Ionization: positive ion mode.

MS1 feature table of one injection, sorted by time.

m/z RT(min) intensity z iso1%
366.155 7.54 4.4e1 - -
135.121 7.54 1.3e1 - -
387.169 7.55 2.5e1 - -
177.129 7.55 1.9e1 - -
376.312 7.55 1.6e1 - -
196.141 7.55 1.4e1 - -
253.081 7.55 6.1e0 - -
363.284 7.56 5.1e0 - -
307.091 7.57 3.6e1 - -
186.966 7.57 3.0e1 - -
367.175 7.57 1.2e1 - -
145.960 7.57 6.1e0 - -
138.986 7.57 4.1e0 - -
155.004 7.58 3.4e1 - -
123.120 7.58 8.8e0 - -
102.016 7.58 7.5e0 - -
323.088 7.58 2.1e1 - -
387.177 7.58 1.8e1 1 42
139.992 7.58 1.3e1 - -
171.996 7.60 1.3e1 - -
169.985 7.61 1.4e1 - -
184.984 7.61 1.1e1 - -
158.005 7.61 1.0e1 - -
100.508 7.62 9.1e0 - -
130.969 7.63 3.5e1 1 9
387.168 7.63 1.3e1 - -
162.136 7.64 2.7e1 - -
121.102 7.64 1.8e1 - -
149.139 7.64 1.6e1 - -
102.095 7.64 2.1e1 - -
123.082 7.64 8.1e0 - -
147.117 7.64 5.6e0 - -
271.087 7.65 4.2e1 - -
133.103 7.65 2.2e1 - -
137.135 7.65 2.1e1 - -
601.332 7.65 1.6e1 - -
107.086 7.65 1.0e1 - -
105.077 7.65 1.0e1 - -
196.142 7.65 8.1e0 - -
119.088 7.66 2.0e1 - -
109.103 7.66 7.1e0 - -
121.108 7.67 1.5e1 - -
110.023 7.69 2.4e1 - -
112.957 7.69 8.1e0 - -
201.018 7.72 2.1e1 - -
236.937 7.72 6.1e0 - -
328.137 7.73 5.2e0 - -
186.964 7.74 2.5e1 - -
105.076 7.74 7.1e0 - -
482.245 7.75 4.1e1 - -
269.087 7.75 4.4e1 - -
155.001 7.75 3.3e1 - -
180.150 7.75 2.6e1 - -
277.089 7.75 7.1e0 - -
123.088 7.75 5.1e0 - -
113.014 7.75 5.1e0 - -
162.144 7.77 1.7e1 - -
112.522 7.79 5.5e0 - -
149.021 7.79 5.1e0 - -
114.977 7.80 9.2e0 - -
201.012 7.80 2.3e1 - -
143.969 7.80 1.6e1 - -
115.969 7.81 1.7e1 - -
102.133 7.81 5.1e0 - -
111.986 7.82 1.7e1 - -
202.018 7.83 6.1e0 - -
169.982 7.84 1.2e1 - -
137.984 7.86 7.1e0 - -
159.969 7.86 1.4e1 - -
158.005 7.86 1.0e1 - -
682.269 7.86 1.0e1 - -
738.196 7.87 4.1e0 - -
111.524 7.88 1.1e1 - -
113.015 7.88 6.1e0 - -
639.252 7.89 2.8e1 - -
142.971 7.89 1.3e1 - -
602.357 7.89 1.0e1 - -
637.246 7.89 6.1e0 - -
107.071 7.89 4.9e0 - -
301.257 7.90 3.7e1 - -
223.992 7.90 4.1e0 - -
100.014 7.90 4.1e0 - -
117.965 7.91 7.1e0 - -
102.014 7.92 9.1e0 - -
130.012 7.92 5.1e0 - -
112.018 7.93 3.4e1 - -
102.091 7.93 1.9e1 - -
138.987 7.93 5.1e0 - -
112.518 7.94 8.1e0 - -
303.881 7.94 7.1e0 - -
100.514 7.95 1.5e1 - -
127.039 7.96 5.1e0 - -
159.973 7.97 1.4e1 - -
114.973 7.97 1.1e1 - -
260.899 7.97 4.1e0 - -
186.963 7.97 3.3e1 - -
303.893 7.97 6.6e0 - -
302.255 7.98 7.8e0 - -
638.240 7.99 2.4e1 - -
139.027 7.99 6.0e0 - -
